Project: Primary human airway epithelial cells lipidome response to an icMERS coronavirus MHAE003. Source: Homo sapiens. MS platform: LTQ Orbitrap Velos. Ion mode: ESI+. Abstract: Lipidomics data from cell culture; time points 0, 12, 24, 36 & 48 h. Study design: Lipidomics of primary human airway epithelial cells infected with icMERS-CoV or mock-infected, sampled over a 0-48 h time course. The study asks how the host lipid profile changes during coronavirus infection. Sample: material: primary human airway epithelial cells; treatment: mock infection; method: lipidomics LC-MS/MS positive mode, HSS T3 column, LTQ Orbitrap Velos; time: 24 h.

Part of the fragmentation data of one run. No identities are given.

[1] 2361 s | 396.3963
- top (above 50% of base peak): 379.4553
- high (15-50%): 130.0775	157.1707	165.1406	285.1417	294.3600	298.3631	339.4220	350.4237	377.8447
- mid (4-15%): 211.1989	269.2979	322.8434	355.3398

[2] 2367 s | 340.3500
- top (above 50% of base peak): 97.1331	114.1545	143.1900	178.2203	193.2084	306.2247

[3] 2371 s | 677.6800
- top (above 50% of base peak): 339.4154	340.4154
- mid (4-15%): 553.5963	659.6520

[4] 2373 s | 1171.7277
- top (above 50% of base peak): 809.8677	849.8472	983.9006	1034.1582	1086.9136	1113.5852	1154.2238
- high (15-50%): 695.7288	759.8278	851.6818	894.5750	1059.5853	1073.6716	1097.2889	1115.7902	1128.3073	1140.0054	1142.4091

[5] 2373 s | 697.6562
- top (above 50% of base peak): 599.7119	638.6642	679.6879	680.6967
- high (15-50%): 577.6402	600.7333	609.8002	637.9024	639.7181
- mid (4-15%): 556.4125	565.8005	578.7609	585.7300	621.7404	623.8805	634.8395	641.5538	653.6647

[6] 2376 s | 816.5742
- top (above 50% of base peak): 782.7732	798.8010
- high (15-50%): 631.7977	780.8718
- mid (4-15%): 184.2033	662.7329	675.7205	702.6891

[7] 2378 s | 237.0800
- top (above 50% of base peak): 195.1102
- mid (4-15%): 140.1722	154.1587

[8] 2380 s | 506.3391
- top (above 50% of base peak): 488.6523
- high (15-50%): 470.5418	489.6595
- mid (4-15%): 205.2596	448.6848	450.4884	460.8483	461.7056	474.4939	487.7095

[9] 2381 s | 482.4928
- top (above 50% of base peak): 169.2088
- high (15-50%): 463.7274
- mid (4-15%): 337.4178	342.3330	363.4503	384.4222	408.6505	422.5074	423.5101	435.9421	436.7665	438.3854	452.6936	453.8232	466.4992

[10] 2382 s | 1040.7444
- top (above 50% of base peak): 227.2628	255.3094
- high (15-50%): 1023.9434

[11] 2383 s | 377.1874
- top (above 50% of base peak): 321.3153

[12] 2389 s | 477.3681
- top (above 50% of base peak): 421.4881
- mid (4-15%): 153.1799	191.1641	389.4522	416.4560	418.4768	420.6606	446.8341

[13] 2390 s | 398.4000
- top (above 50% of base peak): 381.4401
- high (15-50%): 127.9621	337.4150	339.3801
- mid (4-15%): 125.1408	139.0950	230.2278	322.6853	354.6775	367.6801	382.4250	390.2118

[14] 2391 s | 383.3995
- top (above 50% of base peak): 365.4426
- mid (4-15%): 327.2993	355.3123

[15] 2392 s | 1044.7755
- top (above 50% of base peak): 227.2008	255.2320

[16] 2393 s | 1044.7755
- top (above 50% of base peak): 227.2207	255.2861
- mid (4-15%): 387.3380	1027.9645

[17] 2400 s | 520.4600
- top (above 50% of base peak): 407.4604
- high (15-50%): 406.4759	408.4683
- mid (4-15%): 364.4374	502.6089

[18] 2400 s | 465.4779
- top (above 50% of base peak): 409.4210	420.4392
- mid (4-15%): 405.4548	407.4769	408.6880	429.5157	448.4633

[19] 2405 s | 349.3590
- top (above 50% of base peak): 111.1311	153.1902	163.2063	233.2851	265.3091
- high (15-50%): 95.0946	135.0693	195.2442	251.3091

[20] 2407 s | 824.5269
- top (above 50% of base peak): 765.8402	806.7970
- high (15-50%): 184.1020	639.8420	712.8864	737.7460	739.6885	764.8414	781.6813	807.7701
- mid (4-15%): 641.6621	683.7916	684.8715	747.7731	763.7769	766.8938	772.8457	788.7773

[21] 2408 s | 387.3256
- top (above 50% of base peak): 149.1933	331.3134	368.6757
- high (15-50%): 183.1876	189.2408	203.2138	217.2652	275.2878	287.8371	330.3987	342.3899	351.0541	358.8352	378.1175
- mid (4-15%): 319.3844

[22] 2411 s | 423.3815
- top (above 50% of base peak): 391.4797
- high (15-50%): 195.2187	237.3007	307.3751	367.4540
- mid (4-15%): 109.1120	123.1577	125.1668	167.1729	209.2214	223.2647	289.2812	311.3637	339.4018	363.4408	378.3971	392.1734	406.4837

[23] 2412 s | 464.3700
- top (above 50% of base peak): 419.4122
- mid (4-15%): 420.1725	447.3992

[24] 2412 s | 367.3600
- top (above 50% of base peak): 349.4293
- mid (4-15%): 123.1483	191.2315	239.2727	255.3222	283.3462	309.2784	311.3425	350.3792

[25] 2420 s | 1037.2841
- top (above 50% of base peak): 952.8495	1019.9941
- high (15-50%): 659.7617	685.9957	809.7010	814.8616	885.4117	895.9498	924.9670	926.0393	939.8544	952.1492	956.4771	977.8456	978.7483	991.8335	1001.9911	1019.0712

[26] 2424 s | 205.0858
- top (above 50% of base peak): 147.1808	163.1590	177.1317	188.1392
- high (15-50%): 105.1159	121.1309	164.1666	165.1717
- mid (4-15%): 146.1200	177.8615

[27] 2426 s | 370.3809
- top (above 50% of base peak): 353.2405
- high (15-50%): 195.1147	282.3366	310.7305	329.2408
- mid (4-15%): 102.1153	118.0820	152.0792	195.8920	244.2723	257.3138	283.0858	295.2147	313.3911	329.9925	334.4007	335.3818	343.4030

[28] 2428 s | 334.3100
- top (above 50% of base peak): 317.3569
- high (15-50%): 113.0933	137.1693	140.1492	171.1981	193.2353	207.2426	217.2680	273.8755	277.3420	288.2979	289.3037	299.3751
- mid (4-15%): 99.0776	101.1163	139.1009	222.2618	275.1639

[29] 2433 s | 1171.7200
- top (above 50% of base peak): 779.3491	851.8882	880.9399	927.5953	1086.8983	1127.7401	1153.8401	1154.9742
- high (15-50%): 509.4558	782.9392	793.3730	837.9485	880.0504	905.2639	988.9438	1031.7197	1087.5300	1112.1390

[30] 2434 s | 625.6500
- top (above 50% of base peak): 569.4619	607.6152
- high (15-50%): 565.6747	567.6759	608.5433
- mid (4-15%): 267.3241	296.2903	315.8358	369.3105	370.3939	493.5830	507.6766	533.5848	560.5877	570.6595	580.7428	581.8132	589.8298

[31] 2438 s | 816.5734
- top (above 50% of base peak): 798.7539
- high (15-50%): 631.7480	780.8746	782.7649
- mid (4-15%): 184.1056	662.7092	799.7673

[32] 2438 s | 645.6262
- top (above 50% of base peak): 533.3883	598.5136
- high (15-50%): 476.4052	490.3867	491.3883	532.3887	542.4525	630.4867
- mid (4-15%): 109.1014	266.9971	356.8552	378.2617	378.3788	429.3215	462.1693	472.2883	479.1852	550.9136

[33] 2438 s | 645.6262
- top (above 50% of base peak): 533.5737
- high (15-50%): 335.0587	532.6211	542.7457	598.8379	627.8196
- mid (4-15%): 491.5566	541.6614	569.7877	582.6888	585.6005	587.6992	589.6290	597.8162	615.6974	628.6887	630.8376

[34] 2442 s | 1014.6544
- top (above 50% of base peak): 528.6979
- high (15-50%): 510.7444	690.8933	852.8737
- mid (4-15%): 529.6561	996.9681	998.1389

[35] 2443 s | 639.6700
- top (above 50% of base peak): 583.6660	621.6677
- high (15-50%): 565.5124	579.7261	581.7350	597.6312	622.6148
- mid (4-15%): 329.3289	356.9970	369.4170	515.6716	537.6431	541.5294	551.5612	576.6822	582.9166	603.7010	631.0239

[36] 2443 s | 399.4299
- top (above 50% of base peak): 191.1067	232.1780	311.2951
- high (15-50%): 103.0383	175.1118	218.1541	231.1739	324.3612
- mid (4-15%): 99.1186	116.1068	149.0597	176.1143	188.8367	249.9512	274.2282	328.3538	345.1609	382.3178

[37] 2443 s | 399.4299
- top (above 50% of base peak): 231.2727	232.2634	300.3608	382.4617	383.4485
- high (15-50%): 191.2201	299.3699
- mid (4-15%): 175.2016	233.2218	255.2817	273.3177	301.2088	337.4136	340.3803	344.4160	368.4450	381.6557	391.7036

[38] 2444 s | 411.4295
- top (above 50% of base peak): 285.3428	394.4503
- high (15-50%): 350.9673	364.7278	367.4476	381.9769
- mid (4-15%): 137.1766	215.2225	341.2395	374.9066

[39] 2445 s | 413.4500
- top (above 50% of base peak): 203.2404	255.2400	273.3209	312.6732	339.3706	371.3245	377.6552
- high (15-50%): 149.1733	268.2176	302.3765	358.3856	369.7383	405.3985

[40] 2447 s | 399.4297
- top (above 50% of base peak): 231.1745
- high (15-50%): 199.0730	273.2216
- mid (4-15%): 98.0257	111.0451	114.9233	128.0703	135.0795	175.1122	189.1273	202.1486	203.1443	266.0779	270.8407	294.1077	311.3127	353.3679	369.3947

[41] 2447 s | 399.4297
- top (above 50% of base peak): 231.2646	299.3203
- mid (4-15%): 199.2462	232.0823	255.3012	343.3969

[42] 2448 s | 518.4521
- top (above 50% of base peak): 406.4731
- high (15-50%): 473.5403	501.5818
- mid (4-15%): 251.2652	291.2601	405.4738	500.6502

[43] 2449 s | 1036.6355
- top (above 50% of base peak): 874.8640
- high (15-50%): 875.8497

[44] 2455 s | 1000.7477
- top (above 50% of base peak): 227.2008	255.2320

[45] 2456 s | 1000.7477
- top (above 50% of base peak): 227.2808
- high (15-50%): 983.9514
- mid (4-15%): 228.1965	256.1383	299.3515	359.3577	387.4485

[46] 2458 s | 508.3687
- top (above 50% of base peak): 490.6929
- high (15-50%): 315.1054	499.6977
- mid (4-15%): 228.2478	472.6602	489.7075	491.5746

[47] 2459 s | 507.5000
- top (above 50% of base peak): 227.2750	255.2979	499.0226
- high (15-50%): 151.1826	193.2495	451.3058	490.4809
- mid (4-15%): 123.1457	139.1659	165.1672	183.2065	225.1704	228.1617	239.2599	256.3053	279.3264	337.3683	477.5559

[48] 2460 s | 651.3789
- top (above 50% of base peak): 539.2556	595.3185
- mid (4-15%): 184.0735	483.1937	651.3817

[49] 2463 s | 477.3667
- top (above 50% of base peak): 421.4464	460.5089
- high (15-50%): 393.4475	417.2912
- mid (4-15%): 137.1645	153.1664	165.2155	177.1739	209.2466	349.4266	351.3956	355.4293	364.3754	377.4620	392.4772	404.3972	434.7829	462.7414

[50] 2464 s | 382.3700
- top (above 50% of base peak): 311.1267	341.1129
- high (15-50%): 95.1191
- mid (4-15%): 83.1124	115.1024	123.1444	137.0905	285.2768	297.3280	353.6688

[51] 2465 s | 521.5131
- top (above 50% of base peak): 503.5683
- high (15-50%): 461.5267	504.5411
- mid (4-15%): 377.4667	395.4693	433.4335	465.4403	475.7314	477.5574	485.5644

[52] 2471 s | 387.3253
- top (above 50% of base peak): 201.1450
- mid (4-15%): 173.1792	201.8558	219.1776	331.2523

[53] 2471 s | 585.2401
- top (above 50% of base peak): 568.2906
- mid (4-15%): 340.1839	566.7703

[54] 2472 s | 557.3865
- top (above 50% of base peak): 501.4827
- high (15-50%): 538.7209	539.6056
- mid (4-15%): 445.4954	499.5919	500.6684	540.5428

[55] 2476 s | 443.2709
- top (above 50% of base peak): 387.3552
- mid (4-15%): 388.0205

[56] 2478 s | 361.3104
- top (above 50% of base peak): 135.1440
- high (15-50%): 83.1086	139.1633	149.1300	151.1877	165.1889	203.2283	217.2682	305.2178
- mid (4-15%): 107.1249	132.9930	147.0986	149.8218	189.2204	219.2767	231.2802	248.1892

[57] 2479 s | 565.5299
- top (above 50% of base peak): 507.7205	547.6592
- high (15-50%): 505.6701	529.5552	546.9340	548.6028
- mid (4-15%): 417.7172	447.4544	477.7246	489.8279	491.7224	504.9931	506.6969	508.8848	519.6815	520.5965	521.8433	533.7649

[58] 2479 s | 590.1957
- top (above 50% of base peak): 590.1966
- mid (4-15%): 95.0861	109.1009	140.1436	143.1042	146.9042	310.8666	445.7156

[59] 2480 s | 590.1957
- top (above 50% of base peak): 571.7377	572.6221	573.5575
- high (15-50%): 530.6449	531.6841	532.5617	534.5678
- mid (4-15%): 308.3188	431.4395	473.8530	489.6877	514.7330	526.7242	527.7244	529.5688	533.5548	553.5943	554.7494

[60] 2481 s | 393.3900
- top (above 50% of base peak): 376.4327
- high (15-50%): 137.1680	151.1555
- mid (4-15%): 97.0834	109.1108	123.1061	141.1256	149.1380	150.1428	207.2609	221.2773	280.1024	281.3297	282.1567	374.7581	377.1122
